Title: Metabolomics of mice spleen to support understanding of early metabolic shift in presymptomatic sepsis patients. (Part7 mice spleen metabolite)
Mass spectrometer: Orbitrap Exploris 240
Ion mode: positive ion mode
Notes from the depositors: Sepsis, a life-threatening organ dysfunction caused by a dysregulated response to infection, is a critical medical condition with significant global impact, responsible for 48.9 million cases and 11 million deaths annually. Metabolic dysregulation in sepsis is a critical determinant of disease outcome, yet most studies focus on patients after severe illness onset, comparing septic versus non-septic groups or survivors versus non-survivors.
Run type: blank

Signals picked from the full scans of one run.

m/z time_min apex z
175.090 9.04 1.1e5 -
535.335 9.04 1.0e5 -
226.217 9.04 8.9e4 -
293.209 9.05 2.1e5 -
253.143 9.05 1.3e5 -
393.283 9.05 1.2e5 -
225.132 9.05 1.0e5 -
399.179 9.06 2.2e5 -
689.492 9.06 1.7e5 -
313.177 9.06 1.3e5 -
398.240 9.06 1.0e5 -
355.215 9.07 3.6e5 -
316.321 9.07 2.3e5 -
410.292 9.07 1.2e5 -
183.138 9.07 8.7e4 -
375.255 9.08 3.0e5 -
203.086 9.08 2.9e5 -
411.253 9.08 1.7e5 -
538.145 9.08 1.5e5 -
396.240 9.08 1.3e5 -
499.314 9.08 1.3e5 -
128.107 9.08 1.2e5 -
422.348 9.08 1.2e5 -
198.185 9.08 1.1e5 -
179.107 9.08 1.0e5 -
89.071 9.08 9.4e4 -
415.247 9.09 2.7e5 -
131.070 9.09 1.9e5 -
394.316 9.09 1.3e5 -
444.807 9.09 1.3e5 -
393.297 9.09 1.2e5 -
356.248 9.09 1.2e5 -
543.340 9.09 1.2e5 -
332.860 9.09 1.2e5 -
405.301 9.09 1.0e5 -
239.200 9.09 9.6e4 -
287.149 9.09 9.6e4 -
406.297 9.10 3.3e5 -
491.309 9.10 9.7e4 -
592.129 9.12 2.5e5 -
